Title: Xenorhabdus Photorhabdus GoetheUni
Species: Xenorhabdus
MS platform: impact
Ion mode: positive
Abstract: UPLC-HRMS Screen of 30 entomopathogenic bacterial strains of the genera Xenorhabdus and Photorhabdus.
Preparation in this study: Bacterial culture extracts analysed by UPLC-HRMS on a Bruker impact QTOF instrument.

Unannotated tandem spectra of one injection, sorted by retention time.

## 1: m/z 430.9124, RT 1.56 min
| m/z | rel. int. |
|---|---|
| 149.0215 | 100 |
| 188.0696 | 46 |
| 150.0258 | 21 |
| 347.1905 | 18 |
| 375.9443 | 18 |
| 428.2917 | 17 |
| 146.0576 | 16 |
| 102.1244 | 15 |
| 298.1188 | 15 |
| 129.1025 | 15 |
| 326.2202 | 15 |
| 357.1735 | 14 |
| 99.1115 | 13 |
| 161.9590 | 13 |
| 203.1171 | 13 |
| 257.2234 | 13 |
| 199.0198 | 13 |
| 353.0834 | 13 |
| 134.0449 | 12 |
| 205.0982 | 12 |
| 245.0091 | 12 |
| 311.1583 | 12 |
| 171.0315 | 12 |
| 250.1161 | 12 |
| 326.2880 | 12 |
| 139.9657 | 11 |
| 154.9788 | 11 |
| 258.0057 | 11 |

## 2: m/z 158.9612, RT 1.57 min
| m/z | rel. int. |
|---|---|
| 130.0638 | 100 |
| 144.0793 | 44 |
| 115.0525 | 25 |
| 131.0682 | 17 |
| 143.0715 | 15 |
| 105.0442 | 13 |
| 129.0548 | 11 |
| 117.0660 | 10 |
| 103.0540 | 10 |
| 134.0690 | 7 |
| 118.0669 | 6 |
| 133.0513 | 6 |
| 105.0706 | 6 |
| 110.0712 | 6 |
| 129.9115 | 6 |
| 142.0621 | 6 |
| 98.0586 | 6 |
| 100.9412 | 5 |
| 129.0691 | 5 |
| 101.0355 | 5 |
| 118.0508 | 5 |
| 106.0623 | 5 |
| 96.9822 | 5 |
| 109.9522 | 4 |
| 127.8941 | 4 |
| 133.0759 | 4 |
| 149.9247 | 4 |
| 124.9653 | 3 |

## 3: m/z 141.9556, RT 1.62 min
| m/z | rel. int. |
|---|---|
| 117.0671 | 100 |
| 117.0560 | 86 |
| 115.0522 | 83 |
| 118.0630 | 32 |
| 128.0493 | 27 |
| 130.0488 | 17 |
| 116.0582 | 14 |
| 97.9666 | 14 |
| 108.9481 | 14 |
| 103.0534 | 13 |
| 133.0633 | 12 |
| 95.0679 | 11 |
| 128.9338 | 11 |
| 129.0450 | 11 |
| 106.0614 | 11 |
| 120.0430 | 11 |
| 100.9310 | 11 |
| 129.0665 | 11 |
| 110.0568 | 9 |
| 127.0529 | 9 |
| 114.0394 | 8 |
| 136.9541 | 8 |
| 112.0862 | 8 |
| 97.9495 | 7 |
| 126.9615 | 7 |
| 138.0635 | 6 |
| 117.9808 | 5 |
| 121.9539 | 5 |

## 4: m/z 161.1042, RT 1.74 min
| m/z | rel. int. |
|---|---|
| 144.0794 | 100 |
| 143.0714 | 41 |
| 115.0528 | 39 |
| 117.0676 | 29 |
| 117.0569 | 24 |
| 145.0832 | 11 |
| 155.0592 | 10 |
| 127.0528 | 7 |
| 128.0483 | 6 |
| 130.0632 | 6 |
| 116.0562 | 6 |
| 142.0638 | 5 |
| 103.0530 | 5 |
| 118.0667 | 2 |
| 145.0640 | 2 |
| 129.0556 | 2 |
| 102.0443 | 1 |
| 131.0674 | 1 |
| 156.0613 | 1 |

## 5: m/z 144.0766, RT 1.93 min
| m/z | rel. int. |
|---|---|
| 144.0792 | 100 |
| 115.0527 | 97 |
| 117.0564 | 59 |
| 117.0668 | 47 |
| 142.0636 | 16 |
| 116.0584 | 15 |
| 127.0528 | 13 |
| 128.0487 | 11 |
| 103.0525 | 7 |
| 118.0621 | 6 |
| 129.0540 | 4 |
| 102.0447 | 3 |
| 126.0453 | 3 |
| 105.0427 | 2 |
| 104.0482 | 2 |
| 141.0560 | 2 |
| 101.0365 | 2 |
| 95.0476 | 1 |

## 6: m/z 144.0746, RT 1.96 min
| m/z | rel. int. |
|---|---|
| 115.0527 | 100 |
| 117.0561 | 60 |
| 117.0671 | 45 |
| 116.0581 | 15 |
| 127.0528 | 14 |
| 142.0639 | 14 |
| 128.0488 | 12 |
| 103.0520 | 7 |
| 118.0615 | 5 |
| 129.0534 | 5 |
| 102.0446 | 3 |
| 126.0451 | 3 |
| 105.0436 | 2 |
| 104.0477 | 2 |
| 141.0562 | 2 |
| 101.0370 | 2 |

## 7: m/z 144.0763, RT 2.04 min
| m/z | rel. int. |
|---|---|
| 144.0794 | 100 |
| 115.0527 | 94 |
| 117.0562 | 57 |
| 117.0670 | 44 |
| 116.0580 | 14 |
| 142.0640 | 14 |
| 127.0530 | 11 |
| 128.0487 | 10 |
| 103.0525 | 7 |
| 118.0632 | 5 |
| 129.0538 | 4 |
| 102.0447 | 4 |
| 105.0430 | 2 |
| 126.0450 | 2 |
| 95.0471 | 1 |
| 141.0571 | 1 |
| 101.0362 | 1 |
| 104.0497 | 1 |
| 140.0491 | 1 |

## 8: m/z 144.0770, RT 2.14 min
| m/z | rel. int. |
|---|---|
| 144.0794 | 100 |
| 115.0527 | 93 |
| 117.0563 | 55 |
| 117.0670 | 42 |
| 142.0638 | 15 |
| 116.0574 | 15 |
| 127.0529 | 13 |
| 128.0489 | 10 |
| 103.0525 | 6 |
| 118.0619 | 6 |
| 102.0449 | 4 |
| 129.0534 | 4 |
| 126.0457 | 3 |
| 105.0434 | 2 |
| 104.0483 | 2 |
| 101.0368 | 2 |
| 141.0560 | 2 |
| 95.0473 | 1 |
| 140.0485 | 1 |

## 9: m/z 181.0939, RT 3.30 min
| m/z | rel. int. |
|---|---|
| 125.0693 | 100 |
| 181.0971 | 97 |
| 98.0579 | 15 |
| 97.9672 | 14 |
| 112.1095 | 13 |
| 115.0525 | 12 |
| 153.1014 | 10 |
| 97.0732 | 7 |
| 136.0414 | 7 |
| 114.0887 | 7 |
| 118.0619 | 6 |
| 118.9440 | 6 |
| 126.0723 | 6 |
| 95.0455 | 5 |
| 131.0601 | 5 |
| 168.0681 | 4 |
| 98.0735 | 4 |
| 108.0795 | 4 |
| 125.9634 | 4 |
| 104.0472 | 4 |
| 95.0595 | 4 |
| 143.0114 | 4 |
| 110.0693 | 4 |
| 145.0729 | 4 |
| 120.0197 | 3 |
| 105.0333 | 3 |
| 121.0726 | 3 |
| 126.9646 | 3 |

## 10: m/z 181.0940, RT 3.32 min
| m/z | rel. int. |
|---|---|
| 181.0971 | 100 |
| 125.0697 | 97 |
| 97.9675 | 18 |
| 126.0723 | 15 |
| 153.1012 | 13 |
| 98.0593 | 12 |
| 126.9666 | 8 |
| 112.1105 | 8 |
| 136.0383 | 8 |
| 115.0514 | 7 |
| 113.9648 | 6 |
| 140.0489 | 6 |
| 97.0742 | 6 |
| 102.9286 | 5 |
| 160.0739 | 5 |
| 117.0556 | 5 |
| 120.9395 | 5 |
| 154.1121 | 4 |
| 96.0425 | 4 |
| 99.9345 | 4 |
| 132.0404 | 4 |
| 141.0479 | 4 |
| 114.1028 | 3 |
| 108.0556 | 3 |
| 103.0544 | 3 |
| 163.9802 | 3 |
| 128.0557 | 3 |
| 99.9685 | 3 |

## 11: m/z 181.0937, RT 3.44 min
| m/z | rel. int. |
|---|---|
| 125.0695 | 100 |
| 181.0972 | 89 |
| 126.0724 | 14 |
| 97.9659 | 14 |
| 153.1016 | 9 |
| 98.0589 | 8 |
| 97.0744 | 6 |
| 115.0532 | 5 |
| 111.0547 | 4 |
| 153.0648 | 4 |
| 103.0518 | 3 |
| 111.1061 | 3 |
| 113.0286 | 3 |
| 151.0861 | 3 |
| 150.9794 | 2 |
| 131.0564 | 2 |
| 110.9671 | 2 |
| 126.9640 | 2 |
| 97.0986 | 2 |
| 102.9311 | 2 |
| 138.9132 | 2 |
| 141.9623 | 2 |
| 108.0412 | 2 |
| 107.0572 | 2 |
| 95.9703 | 2 |
| 112.0650 | 2 |
| 127.0726 | 2 |
| 97.0509 | 2 |

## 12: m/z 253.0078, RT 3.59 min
| m/z | rel. int. |
|---|---|
| 131.9924 | 100 |
| 225.0147 | 50 |
| 192.0349 | 20 |
| 253.0100 | 19 |
| 184.9844 | 11 |
| 133.9885 | 9 |
| 98.0038 | 8 |
| 99.0111 | 8 |
| 183.9891 | 8 |
| 120.0800 | 7 |
| 164.0396 | 6 |
| 211.0001 | 6 |
| 198.0039 | 6 |
| 132.9940 | 5 |
| 227.0099 | 5 |
| 110.0691 | 4 |
| 124.0203 | 4 |
| 191.0277 | 4 |
| 226.0164 | 4 |
| 196.9831 | 4 |
| 114.9643 | 4 |
| 129.9765 | 3 |
| 172.1121 | 3 |
| 163.0327 | 3 |
| 195.9772 | 3 |
| 141.9781 | 3 |
| 150.9962 | 3 |
| 107.0591 | 3 |

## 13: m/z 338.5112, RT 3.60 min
| m/z | rel. int. |
|---|---|
| 244.1293 | 100 |
| 143.1172 | 86 |
| 244.1653 | 53 |
| 171.1132 | 31 |
| 110.0703 | 21 |
| 226.1281 | 20 |
| 147.0753 | 17 |
| 245.1319 | 17 |
| 129.1010 | 16 |
| 147.1119 | 16 |
| 240.1264 | 15 |
| 261.1239 | 14 |
| 227.1025 | 13 |
| 233.1286 | 12 |
| 130.0487 | 10 |
| 115.0855 | 10 |
| 274.1528 | 10 |
| 217.1325 | 9 |
| 226.1538 | 7 |
| 266.1614 | 7 |
| 245.1638 | 7 |
| 144.1181 | 6 |
| 184.1082 | 5 |
| 130.0854 | 5 |
| 298.1531 | 5 |
| 268.1653 | 5 |
| 312.1530 | 4 |
| 172.1169 | 4 |

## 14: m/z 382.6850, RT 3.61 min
| m/z | rel. int. |
|---|---|
| 244.1653 | 100 |
| 167.0816 | 37 |
| 341.6826 | 33 |
| 196.0606 | 31 |
| 259.0746 | 27 |
| 217.1334 | 25 |
| 195.0765 | 25 |
| 102.0535 | 18 |
| 147.1114 | 15 |
| 185.0924 | 14 |
| 245.1683 | 13 |
| 129.1006 | 12 |
| 350.6869 | 12 |
| 382.6862 | 11 |
| 342.1831 | 11 |
| 226.1549 | 10 |
| 213.0870 | 10 |
| 277.0848 | 9 |
| 245.1269 | 9 |
| 130.0860 | 7 |
| 264.1342 | 6 |
| 178.0504 | 6 |
| 139.0864 | 5 |
| 218.1363 | 4 |
| 373.6828 | 4 |
| 318.1637 | 4 |
| 196.0803 | 4 |
| 286.1702 | 4 |

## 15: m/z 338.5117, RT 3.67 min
| m/z | rel. int. |
|---|---|
| 244.1288 | 100 |
| 143.1168 | 86 |
| 171.1127 | 29 |
| 147.0756 | 21 |
| 244.1644 | 18 |
| 261.1232 | 17 |
| 233.1277 | 16 |
| 245.1322 | 13 |
| 227.1028 | 11 |
| 110.0699 | 10 |
| 130.0479 | 10 |
| 226.1265 | 8 |
| 129.1002 | 8 |
| 144.1193 | 6 |
| 130.0856 | 5 |
| 147.1103 | 5 |
| 136.0743 | 5 |
| 234.1299 | 4 |
| 120.0790 | 4 |
| 268.1645 | 4 |
| 262.1272 | 4 |
| 240.1247 | 4 |
| 312.1520 | 3 |
| 115.0857 | 3 |
| 298.1536 | 3 |
| 217.1334 | 3 |
| 172.1149 | 3 |
| 188.0926 | 3 |

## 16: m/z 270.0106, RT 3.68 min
| m/z | rel. int. |
|---|---|
| 185.9915 | 100 |
| 131.9925 | 62 |
| 225.0150 | 50 |
| 253.0102 | 41 |
| 192.0358 | 13 |
| 184.9841 | 10 |
| 187.9880 | 9 |
| 133.9882 | 6 |
| 226.0188 | 6 |
| 186.9944 | 5 |
| 156.9888 | 5 |
| 170.9805 | 5 |
| 254.0112 | 5 |
| 267.1955 | 4 |
| 196.9851 | 4 |
| 132.9944 | 3 |
| 168.9886 | 3 |
| 207.9879 | 3 |
| 227.0100 | 3 |
| 255.0067 | 3 |
| 191.0276 | 3 |
| 183.9878 | 3 |
| 141.9759 | 3 |
| 198.0048 | 3 |
| 129.9767 | 3 |
| 153.0107 | 3 |
| 210.9998 | 3 |
| 193.0421 | 3 |

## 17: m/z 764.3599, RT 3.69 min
| m/z | rel. int. |
|---|---|
| 764.3654 | 100 |
| 244.1644 | 47 |
| 253.0092 | 46 |
| 245.1265 | 35 |
| 700.3661 | 23 |
| 488.2822 | 22 |
| 349.0250 | 20 |
| 147.0754 | 20 |
| 591.2826 | 20 |
| 259.0755 | 17 |
| 489.2930 | 17 |
| 196.0600 | 15 |
| 217.1323 | 15 |
| 457.2124 | 15 |
| 213.1262 | 14 |
| 490.2307 | 14 |
| 762.3629 | 14 |
| 616.7014 | 13 |
| 245.1695 | 13 |
| 147.1115 | 12 |
| 226.1198 | 12 |
| 167.0850 | 12 |
| 395.2270 | 12 |
| 254.0148 | 12 |
| 277.0812 | 12 |
| 395.1490 | 12 |
| 213.0880 | 11 |
| 521.2095 | 11 |

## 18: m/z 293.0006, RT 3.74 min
| m/z | rel. int. |
|---|---|
| 293.0013 | 100 |
| 120.0804 | 38 |
| 129.1018 | 32 |
| 110.0708 | 29 |
| 225.1020 | 21 |
| 132.0814 | 18 |
| 130.0635 | 16 |
| 105.0687 | 16 |
| 157.0812 | 15 |
| 131.9731 | 14 |
| 136.0738 | 14 |
| 144.0796 | 14 |
| 225.0150 | 13 |
| 181.0751 | 12 |
| 226.1526 | 11 |
| 130.0515 | 11 |
| 185.9667 | 11 |
| 112.0852 | 11 |
| 119.0482 | 11 |
| 227.1970 | 10 |
| 121.0819 | 10 |
| 187.9603 | 10 |
| 114.0915 | 10 |
| 107.0572 | 9 |
| 234.0966 | 9 |
| 102.0350 | 9 |
| 131.9925 | 9 |
| 130.0841 | 9 |

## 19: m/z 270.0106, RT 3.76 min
| m/z | rel. int. |
|---|---|
| 185.9914 | 100 |
| 225.0150 | 55 |
| 131.9926 | 50 |
| 253.0095 | 38 |
| 192.0341 | 19 |
| 170.9804 | 13 |
| 184.9836 | 12 |
| 187.9874 | 9 |
| 186.9937 | 8 |
| 196.9847 | 7 |
| 254.0118 | 7 |
| 156.9884 | 6 |
| 124.0201 | 6 |
| 252.0022 | 6 |
| 133.9885 | 5 |
| 98.0048 | 5 |
| 210.9992 | 5 |
| 255.0069 | 4 |
| 125.0157 | 4 |
| 227.0116 | 4 |
| 226.0180 | 4 |
| 191.0280 | 4 |
| 107.0579 | 4 |
| 198.0044 | 3 |
| 183.9882 | 3 |
| 132.9949 | 3 |
| 168.9891 | 3 |
| 224.0049 | 3 |

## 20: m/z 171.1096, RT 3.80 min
| m/z | rel. int. |
|---|---|
| 169.0758 | 100 |
| 115.0525 | 72 |
| 144.0786 | 14 |
| 168.0674 | 13 |
| 141.0555 | 10 |
| 142.0644 | 8 |
| 140.0477 | 6 |
| 116.0546 | 6 |
| 118.0621 | 4 |
| 117.0575 | 3 |
| 130.0632 | 3 |
| 137.1059 | 3 |
| 143.0698 | 3 |
| 128.0485 | 2 |
| 155.0593 | 2 |
| 113.0357 | 2 |
| 128.0714 | 2 |
| 154.0609 | 1 |
| 127.0538 | 1 |
| 126.9743 | 1 |
| 145.0849 | 1 |
| 107.0554 | 1 |
| 114.0502 | 1 |
| 115.0982 | 1 |
| 121.0754 | 1 |

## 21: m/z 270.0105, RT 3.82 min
| m/z | rel. int. |
|---|---|
| 185.9913 | 100 |
| 131.9925 | 47 |
| 225.0148 | 45 |
| 253.0100 | 41 |
| 192.0354 | 11 |
| 184.9836 | 10 |
| 187.9875 | 8 |
| 186.9943 | 8 |
| 156.9878 | 7 |
| 254.0115 | 6 |
| 226.0168 | 6 |
| 210.9985 | 5 |
| 170.9811 | 5 |
| 133.9885 | 4 |
| 196.9844 | 4 |
| 227.0109 | 3 |
| 252.0020 | 3 |
| 132.9938 | 3 |
| 153.0112 | 3 |
| 168.9887 | 3 |
| 191.0264 | 3 |
| 98.0046 | 3 |
| 125.0157 | 3 |
| 255.0073 | 3 |
| 99.0108 | 3 |
| 222.9991 | 3 |
| 197.0198 | 2 |
| 141.9764 | 2 |

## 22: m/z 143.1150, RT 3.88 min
| m/z | rel. int. |
|---|---|
| 115.0531 | 100 |
| 117.0563 | 62 |
| 128.0489 | 50 |
| 116.0530 | 18 |
| 100.9314 | 15 |
| 129.0497 | 14 |
| 119.0445 | 12 |
| 136.9536 | 10 |
| 118.0678 | 10 |
| 104.0484 | 8 |
| 95.0480 | 8 |
| 109.9531 | 8 |
| 139.0945 | 7 |
| 120.0781 | 6 |
| 129.0668 | 6 |
| 128.0921 | 5 |
| 98.9518 | 5 |
| 128.9454 | 3 |

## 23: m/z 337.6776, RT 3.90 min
| m/z | rel. int. |
|---|---|
| 244.1289 | 100 |
| 143.1167 | 83 |
| 233.1285 | 27 |
| 147.0755 | 24 |
| 171.1127 | 20 |
| 130.0487 | 19 |
| 261.1235 | 15 |
| 227.1027 | 12 |
| 245.1318 | 11 |
| 136.0744 | 8 |
| 144.1204 | 5 |
| 268.1643 | 4 |
| 115.0848 | 3 |
| 129.1013 | 3 |
| 234.1318 | 3 |
| 120.0803 | 2 |
| 262.1248 | 2 |
| 101.0701 | 2 |
| 148.0805 | 2 |
| 170.0810 | 2 |
| 166.0969 | 2 |
| 261.1572 | 2 |
| 156.0749 | 2 |
| 330.1798 | 2 |
| 246.1363 | 2 |
| 98.0580 | 2 |
| 107.0477 | 1 |
| 110.0690 | 1 |

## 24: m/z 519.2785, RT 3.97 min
| m/z | rel. int. |
|---|---|
| 314.1711 | 100 |
| 169.1333 | 46 |
| 217.1178 | 37 |
| 211.1441 | 14 |
| 183.1488 | 12 |
| 519.2795 | 6 |
| 126.0539 | 4 |
| 188.0913 | 4 |
| 170.1360 | 4 |
| 253.0083 | 3 |
| 195.1107 | 3 |
| 170.0807 | 3 |
| 98.0585 | 3 |
| 129.0993 | 2 |
| 128.0699 | 2 |
| 167.1183 | 2 |
| 308.1985 | 2 |
| 315.1727 | 2 |
| 296.1621 | 2 |
| 280.9514 | 2 |
| 332.1939 | 1 |
| 181.1344 | 1 |
| 136.0754 | 1 |
| 405.2527 | 1 |
| 285.0875 | 1 |
| 199.1072 | 1 |
| 173.0925 | 1 |
| 101.0694 | 1 |

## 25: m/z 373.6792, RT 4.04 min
| m/z | rel. int. |
|---|---|
| 244.1651 | 100 |
| 167.0814 | 50 |
| 195.0763 | 34 |
| 217.1335 | 31 |
| 341.6825 | 29 |
| 259.0747 | 26 |
| 147.1118 | 21 |
| 129.1007 | 16 |
| 245.1672 | 11 |
| 226.1544 | 11 |
| 178.0496 | 10 |
| 342.1851 | 9 |
| 130.0857 | 9 |
| 245.1282 | 7 |
| 264.1360 | 7 |
| 120.0787 | 6 |
| 211.1433 | 6 |
| 110.0698 | 6 |
| 139.0854 | 6 |
| 148.0411 | 6 |
| 196.0798 | 5 |
| 176.0376 | 5 |
| 231.0803 | 5 |
| 342.6856 | 4 |
| 101.1053 | 4 |
| 356.1282 | 4 |
| 116.0695 | 3 |
| 168.0852 | 3 |

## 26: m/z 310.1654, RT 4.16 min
| m/z | rel. int. |
|---|---|
| 244.1654 | 100 |
| 104.0511 | 89 |
| 217.1335 | 26 |
| 147.1113 | 26 |
| 129.1010 | 20 |
| 120.0792 | 19 |
| 251.1210 | 16 |
| 245.1285 | 14 |
| 226.1548 | 13 |
| 245.1680 | 13 |
| 130.0851 | 11 |
| 130.0490 | 8 |
| 245.1497 | 8 |
| 279.1167 | 7 |
| 286.1653 | 6 |
| 300.1714 | 5 |
| 106.0466 | 5 |
| 199.1156 | 4 |
| 101.1051 | 4 |
| 105.0533 | 4 |
| 244.1299 | 4 |
| 147.0755 | 3 |
| 310.1692 | 3 |
| 206.0992 | 3 |
| 115.0849 | 3 |
| 175.0924 | 3 |
| 218.1362 | 3 |
| 201.1064 | 3 |

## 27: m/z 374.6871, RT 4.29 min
| m/z | rel. int. |
|---|---|
| 244.1653 | 100 |
| 167.0814 | 74 |
| 185.0918 | 34 |
| 233.0950 | 31 |
| 217.1332 | 22 |
| 147.1117 | 20 |
| 245.1489 | 13 |
| 245.1289 | 11 |
| 245.1677 | 11 |
| 129.1010 | 11 |
| 215.0846 | 11 |
| 104.0514 | 10 |
| 226.1547 | 10 |
| 102.0532 | 10 |
| 168.0840 | 6 |
| 243.0795 | 6 |
| 120.0793 | 5 |
| 130.0844 | 5 |
| 261.0902 | 5 |
| 340.1317 | 4 |
| 234.0986 | 3 |
| 140.0691 | 3 |
| 122.0592 | 3 |
| 218.1365 | 3 |
| 186.0951 | 3 |
| 101.1055 | 3 |
| 235.0902 | 2 |
| 310.1669 | 2 |

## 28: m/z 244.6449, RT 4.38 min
| m/z | rel. int. |
|---|---|
| 120.0794 | 100 |
| 154.0726 | 88 |
| 217.1334 | 23 |
| 172.1118 | 15 |
| 98.0584 | 14 |
| 155.0755 | 9 |
| 121.0826 | 8 |
| 153.0648 | 7 |
| 131.0479 | 6 |
| 148.0750 | 6 |
| 125.0698 | 4 |
| 218.1358 | 4 |
| 103.0533 | 4 |
| 105.0682 | 3 |
| 126.0771 | 2 |
| 112.0262 | 2 |
| 137.0696 | 2 |
| 173.1151 | 2 |
| 144.0805 | 2 |
| 228.1023 | 1 |
| 200.1063 | 1 |
| 147.0741 | 1 |
| 130.0473 | 1 |

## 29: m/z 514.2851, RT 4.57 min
| m/z | rel. int. |
|---|---|
| 267.1099 | 100 |
| 229.1543 | 23 |
| 268.1125 | 22 |
| 129.1012 | 17 |
| 244.1297 | 12 |
| 169.1327 | 12 |
| 213.1225 | 9 |
| 245.1285 | 9 |
| 110.0699 | 8 |
| 244.1647 | 8 |
| 183.1507 | 8 |
| 226.1182 | 7 |
| 136.0728 | 7 |
| 197.1280 | 7 |
| 217.1341 | 6 |
| 120.0787 | 6 |
| 397.2436 | 6 |
| 211.1438 | 5 |
| 116.0682 | 5 |
| 115.0850 | 5 |
| 127.0851 | 5 |
| 187.1080 | 5 |
| 185.1645 | 5 |
| 147.0762 | 5 |
| 325.1864 | 4 |
| 201.1207 | 4 |
| 227.1022 | 4 |
| 101.0687 | 4 |

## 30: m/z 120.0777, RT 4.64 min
| m/z | rel. int. |
|---|---|
| 103.0544 | 100 |
| 118.0623 | 45 |
| 105.0437 | 39 |
| 104.0578 | 29 |
| 105.0670 | 25 |
| 95.0453 | 17 |
| 120.0778 | 13 |
| 102.0452 | 12 |
| 117.0644 | 12 |
